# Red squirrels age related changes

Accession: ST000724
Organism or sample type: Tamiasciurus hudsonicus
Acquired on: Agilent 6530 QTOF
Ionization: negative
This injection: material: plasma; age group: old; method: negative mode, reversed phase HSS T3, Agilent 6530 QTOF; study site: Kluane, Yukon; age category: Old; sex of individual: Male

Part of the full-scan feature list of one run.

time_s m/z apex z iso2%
572 164.927 2.1e3 - -
573 369.120 1.4e3 - -
574 309.077 4.4e3 1 -
574 345.134 2.4e3 1 -
580 347.150 1.5e3 1 -
580 179.054 1.3e3 - -
583 175.097 2.2e3 - -
586 189.113 3.6e3 - -
586 230.082 2.0e3 1 -
588 229.119 1.5e3 - -
588 245.149 2.5e3 1 -
592 217.107 4.1e3 1 -
599 140.986 3.9e3 - -
605 523.218 1.7e3 1 -
606 242.944 1.4e3 - -
607 281.082 2.7e3 1 -
612 189.113 3.8e3 1 -
614 187.097 1.8e3 - -
616 207.051 1.6e3 - -
619 145.087 7.9e3 1 -
633 261.134 1.3e3 - -
634 238.072 1.7e3 - -
638 264.013 2.4e3 - -
639 203.129 1.9e3 - -
639 236.993 5.7e3 1 35
639 381.059 3.9e3 1 -
639 341.874 1.9e3 1 48
640 247.022 8.2e3 1 -
640 135.045 4.3e3 - -
640 339.877 2.2e3 - -
640 304.909 1.7e3 - -
643 164.929 1.6e3 - -
648 207.836 3.6e3 - -
649 205.839 3.7e3 - -
649 487.305 2.1e3 1 37
650 215.869 1.6e3 - -
650 265.851 1.3e3 - -
652 313.129 4.8e3 1 -
654 363.181 1.6e3 1 -
656 164.836 1.5e3 - -
656 160.841 4.8e3 - -
656 245.056 2.6e3 - -
656 515.286 2.0e3 1 -
656 132.867 1.8e3 - -
656 347.940 1.6e3 - -
657 162.839 4.6e3 - -
657 223.074 3.8e3 - -
657 311.962 3.4e3 - -
657 277.067 2.6e3 - -
657 313.959 2.1e3 - -
657 419.166 1.9e3 - -
657 271.050 1.7e3 - -
657 349.936 1.7e3 - -
657 267.039 1.6e3 - -
657 125.097 1.5e3 - -
657 276.992 1.4e3 - -
657 397.184 4.3e3 1 -
657 225.069 1.3e3 - -
665 164.927 1.9e3 - -
667 231.125 2.5e3 1 -
668 207.930 1.5e3 - -
668 179.055 1.3e3 - -
669 485.167 2.8e3 1 -
669 178.050 2.4e3 - -
673 359.170 3.8e3 1 -
673 207.054 1.3e3 - -
674 203.129 2.8e3 1 -
677 171.102 5.7e3 1 -
680 413.169 2.5e3 1 32
680 423.201 2.1e3 - -
681 413.172 2.1e3 1 40
682 359.171 1.4e3 - -
692 221.946 1.6e3 - -
693 485.167 2.7e3 1 -
694 243.124 3.5e3 1 -
695 173.118 3.4e3 1 -
695 207.051 1.3e3 - -
696 199.097 3.2e3 1 -
697 178.977 2.5e3 - -
699 525.234 1.7e3 1 -
699 207.930 1.4e3 - -
702 345.155 2.7e3 1 -
703 242.946 1.3e3 - -
703 243.124 3.4e3 1 -
705 359.171 3.1e3 1 -
705 509.240 3.1e3 1 -
705 179.055 1.3e3 - -
707 178.050 1.9e3 - -
707 242.942 1.5e3 - -
715 159.102 7.6e3 1 -
715 225.112 1.4e3 - -
715 261.090 1.7e3 - -
716 271.118 1.3e3 - -
718 245.138 1.4e3 - -
720 443.192 2.2e3 - -
720 273.170 1.8e3 - -
724 389.123 3.5e3 1 -
726 347.151 4.8e3 1 -
727 207.931 1.3e3 - -
728 242.945 1.9e3 - -
735 345.156 3.4e3 - -
736 157.087 7.8e3 1 -
736 427.164 1.6e3 1 -
737 527.250 5.1e3 1 -
737 427.161 1.9e3 1 -
738 331.129 1.3e3 - -
738 225.111 2.2e3 - -
739 199.097 4.7e3 1 -
742 207.930 1.5e3 - -
743 325.131 1.6e3 - -
746 341.125 1.6e3 - -
746 281.102 1.5e3 - -
747 214.135 2.2e3 - -
747 529.265 1.6e3 1 -
747 171.102 2.2e3 - -
750 251.128 3.2e3 - -
753 417.195 1.4e3 - -
753 207.051 1.4e3 - -
757 427.161 6.9e3 1 -
758 345.156 6.2e3 1 -
759 171.102 1.9e3 - -
761 209.834 1.3e3 - -
762 511.255 1.8e3 1 -
764 207.051 1.6e3 - -
765 229.054 3.0e3 1 -
766 373.151 2.3e3 1 -
766 527.249 1.7e3 1 -
767 507.224 4.1e3 1 -
767 345.155 4.4e3 1 -
767 359.171 1.7e3 1 -
769 207.930 1.5e3 - -
772 511.254 1.6e3 1 -
773 371.136 1.3e3 - -
775 345.155 3.9e3 1 -
777 157.086 2.1e3 - -
777 190.928 1.9e3 - -
779 385.169 2.1e3 - -
780 201.113 1.6e3 - -
780 173.118 2.9e3 - -
782 242.945 1.5e3 - -
783 236.095 1.7e3 - -
786 259.816 1.4e3 - -
787 511.255 3.1e3 1 -
788 507.224 3.9e3 1 8
789 331.150 2.5e3 1 -
790 385.186 4.8e3 1 -
790 445.206 2.6e3 1 -
791 209.094 2.5e3 - -
791 223.095 1.6e3 - -
791 313.120 1.3e3 - -
793 134.866 1.8e3 - -
793 209.834 1.5e3 - -
797 227.092 1.9e3 - -
797 200.129 1.8e3 - -
801 213.112 1.6e3 - -
803 134.867 1.7e3 - -
804 242.944 1.7e3 - -
804 229.108 1.3e3 - -
805 115.077 2.2e3 - -
806 427.163 2.7e3 1 -
806 190.934 1.7e3 - -
807 188.950 1.3e3 - -
807 481.169 1.3e3 - -
810 207.937 6.9e3 1 16
811 223.104 1.6e3 - -
816 395.164 2.9e3 - -
816 207.931 1.8e3 - -
816 405.191 1.7e3 - -
819 221.946 1.9e3 - -
820 171.102 1.8e3 - -
820 242.947 1.4e3 - -
820 169.086 4.5e3 1 -
821 513.270 2.3e3 - -
821 173.117 2.6e3 - -
821 127.113 1.6e3 - -
822 199.132 1.5e3 - -
823 359.172 3.0e3 1 -
823 325.129 4.6e3 1 -
823 163.075 1.5e3 - -
824 311.900 1.8e3 - -
824 217.048 1.9e3 - -
825 185.118 6.1e3 1 -
825 309.902 2.1e3 - -
825 149.060 1.6e3 - -
825 279.018 1.4e3 - -
825 511.254 1.4e3 - -
825 349.188 2.1e3 - -
826 187.133 1.3e3 - -
826 197.118 1.3e3 - -
828 387.202 4.1e3 1 -
830 134.865 1.3e3 - -
833 493.243 1.5e3 - -
833 303.145 1.7e3 - -
833 134.870 1.6e3 - -
835 265.851 1.7e3 - -
835 385.188 2.4e3 1 -
839 223.133 1.6e3 - -
841 513.272 3.8e3 1 -
841 221.843 1.3e3 - -
842 513.269 3.8e3 1 -
842 424.198 3.2e3 1 -
843 134.865 1.9e3 - -
844 199.134 1.5e3 - -
846 667.334 2.5e3 - -
846 134.869 1.6e3 - -
847 493.244 5.5e3 1 -
848 183.102 1.3e3 - -
849 219.847 1.8e3 - -
849 269.839 1.5e3 - -
850 157.087 4.0e3 1 -
850 259.816 1.5e3 - -
850 349.202 1.6e3 1 -
850 207.050 1.4e3 - -
850 313.122 1.3e3 - -
852 377.183 1.8e3 1 -
855 288.619 1.5e3 - -
857 179.105 1.3e3 - -
858 217.865 1.4e3 - -
859 514.284 4.0e3 1 -
861 213.113 2.6e3 1 -
861 343.141 6.8e3 1 -
862 228.160 1.9e3 - -
866 252.073 1.5e3 - -
866 363.203 1.4e3 - -
867 161.045 1.6e3 - -
867 221.844 1.5e3 - -
870 173.118 4.0e3 1 -
872 134.865 1.6e3 - -
873 288.620 1.4e3 - -
876 347.186 2.4e3 1 17
876 377.196 1.6e3 - -
879 327.144 1.4e3 - -
879 321.078 1.3e3 - -
880 429.212 3.5e3 1 -
881 667.334 2.6e3 1 -
882 134.866 1.7e3 - -
882 451.198 1.9e3 1 -
888 221.082 6.4e3 1 -
890 614.331 4.3e3 1 8
890 207.931 1.4e3 - -
890 271.835 1.4e3 - -
891 209.834 1.8e3 - -
891 269.839 1.7e3 - -
891 511.255 3.2e3 1 17
894 653.354 2.9e3 1 -
894 242.945 1.9e3 - -
894 207.137 1.5e3 - -
894 219.847 2.2e3 - -
895 514.284 5.1e3 1 -
896 363.201 1.3e3 - -
897 207.930 1.4e3 - -
899 134.865 1.9e3 - -
899 171.102 1.4e3 - -
899 146.938 1.4e3 - -
901 387.202 2.6e3 1 -
902 511.255 5.9e3 1 -
903 614.331 3.4e3 1 -
904 219.849 1.7e3 - -
904 259.816 1.6e3 - -
906 237.111 2.3e3 - -
907 226.143 1.5e3 - -
908 226.146 1.4e3 - -
909 361.203 1.3e3 - -
912 427.197 1.6e3 - -
913 345.170 7.0e3 1 6
913 305.160 4.0e3 1 -
913 359.184 1.5e3 - -
913 413.162 1.5e3 - -
913 229.144 4.1e3 - -
913 251.096 1.9e3 1 -
916 509.240 2.7e3 - -
916 190.928 2.1e3 - -
916 221.118 6.8e3 1 -
916 289.110 1.9e3 - -
917 187.133 2.1e3 - -
917 146.939 1.3e3 - -
919 193.087 2.5e3 - -
919 248.960 1.4e3 - -
919 360.239 3.9e3 1 -
919 291.158 1.4e3 - -
922 329.161 3.7e3 1 -
926 199.134 1.8e3 - -
927 219.847 1.9e3 - -
927 269.839 1.7e3 - -
929 510.253 4.9e3 1 -
929 242.945 1.7e3 - -
930 453.213 2.3e3 1 -
931 269.139 5.3e3 1 -
932 329.143 1.7e3 - -
932 251.093 2.3e3 1 -
933 129.128 1.9e3 - -
933 207.100 1.4e3 - -
934 512.267 2.1e3 - -
936 381.187 1.7e3 - -
937 391.211 3.5e3 1 -
937 313.120 3.0e3 1 -
937 381.183 1.8e3 - -
937 173.118 5.7e3 1 -
938 185.118 1.9e3 - -
941 547.239 1.3e3 - -
943 227.128 3.3e3 - -
944 221.842 1.4e3 - -
945 441.178 2.2e3 - -
945 453.213 2.0e3 1 -
946 223.133 1.7e3 - -
946 271.834 1.5e3 - -
947 242.945 1.6e3 - -
947 429.198 1.3e3 - -
947 219.847 1.7e3 - -
948 313.120 3.0e3 1 -
949 265.851 1.7e3 - -
949 515.287 3.1e3 1 -
950 191.107 2.1e3 - -
950 427.198 2.0e3 1 -
951 221.844 1.4e3 - -
951 317.160 2.4e3 1 -
952 291.066 1.6e3 - -
954 513.271 1.5e3 - -
954 207.929 1.3e3 - -
956 509.239 2.8e3 1 -
956 209.153 2.1e3 - -
956 289.120 1.6e3 - -
956 321.132 1.5e3 - -
956 134.891 1.3e3 - -
957 269.139 1.8e3 - -
958 453.214 3.1e3 1 -
958 235.133 1.9e3 - -
961 307.061 7.9e3 - -
961 530.280 4.0e3 1 -
961 495.257 1.8e3 1 -
962 331.155 4.9e3 1 -
964 243.076 1.9e3 - -
964 308.065 1.7e3 - -
965 469.208 3.9e3 1 -
968 397.152 1.8e3 - -
970 512.268 3.1e3 - -
971 514.284 7.1e3 1 12
972 511.256 2.9e3 - -
972 497.276 2.7e3 1 16
973 427.198 5.3e3 1 15
974 269.838 1.8e3 - -
976 221.946 2.6e3 - -
977 345.228 2.4e3 - -
979 272.187 1.4e3 - -
981 491.301 7.1e3 1 8
983 242.946 1.9e3 - -
983 549.235 6.3e3 1 8
984 775.677 3.9e3 - -
984 134.891 1.3e3 - -
987 401.216 1.3e3 1 -
988 634.300 1.7e3 1 -
988 269.839 1.7e3 - -
988 496.273 1.8e3 1 26
990 957.970 1.3e3 - -
991 523.216 1.8e3 - -
992 187.134 6.7e3 1 -
995 275.166 4.1e3 1 -
995 221.945 2.5e3 - -
996 514.284 3.6e3 1 13
997 431.174 1.4e3 - -
998 427.198 1.8e3 1 -
998 269.837 1.7e3 - -
999 221.843 1.3e3 - -
1002 511.256 1.7e3 - -
1004 229.144 5.7e3 1 -
1004 211.133 2.0e3 - -
1005 239.128 7.8e3 1 -
1006 227.129 1.7e3 - -
1010 637.359 2.4e3 - -
1010 345.228 1.6e3 1 -
1012 255.160 1.7e3 1 -
1013 146.940 1.3e3 - -
1014 333.207 2.2e3 1 -
1014 289.121 1.4e3 - -
1014 498.289 3.3e3 1 -
1015 455.226 1.6e3 - -
1016 514.285 2.1e3 1 20
1016 134.865 1.7e3 - -
1018 397.220 1.8e3 - -
1018 365.209 1.8e3 1 39
1018 596.321 1.4e3 - -
1018 161.045 1.4e3 - -
1020 411.165 4.0e3 - -
1020 401.137 1.5e3 - -
1020 379.156 1.4e3 - -
1024 628.346 1.3e3 1 -
1025 407.281 4.6e3 1 -
1025 335.223 1.4e3 - -
1025 269.839 1.9e3 - -
1025 327.217 1.6e3 - -
1026 248.960 1.6e3 - -
1027 405.212 1.4e3 - -
1027 239.128 3.7e3 1 -
1027 185.118 3.3e3 1 -
1027 413.217 1.6e3 - -
1029 201.149 2.7e3 1 -
1031 219.847 1.7e3 - -
1031 221.844 1.3e3 - -
1031 267.847 1.6e3 - -
1032 402.250 3.4e3 1 -
